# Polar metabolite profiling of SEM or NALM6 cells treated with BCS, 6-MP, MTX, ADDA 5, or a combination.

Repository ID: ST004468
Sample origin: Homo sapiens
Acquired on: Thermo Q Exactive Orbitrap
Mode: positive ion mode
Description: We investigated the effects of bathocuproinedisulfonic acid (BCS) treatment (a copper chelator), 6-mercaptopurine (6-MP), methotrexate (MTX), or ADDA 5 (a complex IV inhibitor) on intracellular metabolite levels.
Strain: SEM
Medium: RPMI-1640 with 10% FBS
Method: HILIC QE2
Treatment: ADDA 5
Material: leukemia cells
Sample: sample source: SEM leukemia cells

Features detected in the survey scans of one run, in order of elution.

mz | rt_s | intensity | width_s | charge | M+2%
445.977 | 569 | 1.5e5 | 10 | - | -
143.045 | 569 | 1.5e5 | 18 | - | -
188.055 | 570 | 1.8e6 | 13 | 1 | -
231.061 | 570 | 1.6e6 | 9 | - | -
339.103 | 570 | 1.4e6 | 15 | - | -
364.124 | 570 | 1.3e6 | 18 | - | -
239.066 | 570 | 1.2e6 | 10 | - | -
364.098 | 570 | 1.2e6 | 10 | - | -
190.071 | 570 | 1.1e6 | 12 | - | -
221.077 | 570 | 8.6e5 | 15 | - | -
351.043 | 570 | 8.1e5 | 13 | - | -
433.108 | 570 | 7.6e5 | 16 | 1 | -
361.085 | 570 | 7.1e5 | 12 | - | -
295.113 | 570 | 6.8e5 | 25 | - | -
537.041 | 570 | 6.7e5 | 19 | - | -
155.045 | 570 | 5.7e5 | 12 | - | -
86.060 | 570 | 5.4e5 | 13 | - | -
340.087 | 570 | 5.4e5 | 20 | - | -
320.108 | 570 | 5.4e5 | 12 | - | -
324.092 | 570 | 5.2e5 | 20 | - | -
87.044 | 570 | 4.8e5 | 12 | - | -
385.069 | 570 | 4.7e5 | 10 | - | -
204.044 | 570 | 4.7e5 | 22 | - | -
276.090 | 570 | 4.4e5 | 12 | - | -
134.045 | 570 | 4.2e5 | 7 | - | -
230.027 | 570 | 3.9e5 | 13 | - | -
218.066 | 570 | 3.8e5 | 16 | - | -
164.055 | 570 | 3.8e5 | 15 | - | -
430.091 | 570 | 3.6e5 | 19 | - | -
320.061 | 570 | 3.4e5 | 10 | - | -
434.093 | 570 | 3.4e5 | 23 | - | -
345.042 | 570 | 3.2e5 | 10 | - | -
359.108 | 570 | 3.2e5 | 19 | - | -
281.061 | 570 | 3.2e5 | 19 | - | -
432.124 | 570 | 3.1e5 | 19 | - | -
423.124 | 570 | 3.0e5 | 64 | - | -
171.029 | 570 | 2.8e5 | 13 | - | -
305.050 | 570 | 2.7e5 | 10 | - | -
384.090 | 570 | 2.5e5 | 7 | - | -
349.087 | 570 | 2.5e5 | 18 | - | -
342.103 | 570 | 2.4e5 | 15 | - | -
346.124 | 570 | 2.4e5 | 10 | - | -
400.098 | 570 | 2.4e5 | 13 | - | -
365.118 | 570 | 2.3e5 | 20 | - | -
460.119 | 570 | 2.3e5 | 23 | - | -
344.058 | 570 | 2.2e5 | 15 | - | -
376.087 | 570 | 1.9e5 | 20 | - | -
390.102 | 570 | 1.8e5 | 15 | - | -
187.071 | 570 | 1.8e5 | 15 | - | -
243.061 | 570 | 1.8e5 | 9 | - | -
375.103 | 570 | 1.7e5 | 16 | - | -
215.103 | 570 | 1.7e5 | 10 | - | -
198.076 | 570 | 1.6e5 | 6 | - | -
113.035 | 570 | 1.6e5 | 18 | - | -
290.098 | 571 | 1.6e6 | 12 | - | -
274.103 | 571 | 1.4e6 | 23 | 1 | -
178.071 | 571 | 1.1e6 | 9 | - | -
172.060 | 571 | 1.0e6 | 12 | - | -
296.097 | 571 | 9.2e5 | 13 | - | -
393.102 | 571 | 8.9e5 | 15 | - | -
316.065 | 571 | 8.1e5 | 10 | - | -
386.119 | 571 | 7.3e5 | 16 | - | -
415.080 | 571 | 6.7e5 | 15 | 1 | -
213.050 | 571 | 5.7e5 | 7 | - | -
301.053 | 571 | 5.3e5 | 7 | - | -
249.072 | 571 | 5.0e5 | 12 | - | -
352.087 | 571 | 4.5e5 | 16 | - | -
160.061 | 571 | 4.4e5 | 16 | - | -
346.113 | 571 | 4.2e5 | 16 | - | -
222.097 | 571 | 3.7e5 | 18 | - | -
449.104 | 571 | 3.5e5 | 20 | - | -
376.134 | 571 | 3.3e5 | 18 | - | -
413.064 | 571 | 3.1e5 | 13 | - | -
101.060 | 571 | 3.0e5 | 16 | - | -
301.066 | 571 | 2.9e5 | 12 | - | -
375.091 | 571 | 2.7e5 | 16 | - | -
285.071 | 571 | 2.7e5 | 19 | - | -
216.050 | 571 | 2.4e5 | 15 | - | -
286.055 | 571 | 2.3e5 | 16 | - | -
189.051 | 571 | 2.2e5 | 10 | - | -
396.113 | 571 | 2.0e5 | 18 | - | -
136.039 | 571 | 1.9e5 | 18 | - | -
345.092 | 571 | 1.9e5 | 20 | - | -
475.130 | 571 | 1.7e5 | 10 | - | -
343.113 | 571 | 1.7e5 | 10 | - | -
74.060 | 571 | 1.6e5 | 28 | - | -
156.066 | 571 | 1.6e5 | 10 | - | -
391.098 | 573 | 1.7e6 | 10 | 1 | -
232.093 | 573 | 6.6e5 | 15 | - | -
315.082 | 573 | 3.7e5 | 16 | - | -
127.039 | 573 | 3.1e5 | 28 | - | -
214.082 | 573 | 2.4e5 | 16 | - | -
406.098 | 573 | 2.2e5 | 9 | - | -
100.076 | 573 | 1.9e5 | 15 | - | -
286.103 | 573 | 1.6e5 | 16 | - | -
252.108 | 574 | 1.7e6 | 10 | 1 | -
148.065 | 574 | 1.1e6 | 15 | - | -
508.110 | 574 | 5.6e5 | 6 | - | -
203.114 | 574 | 3.5e5 | 15 | - | -
246.108 | 574 | 2.9e5 | 16 | - | -
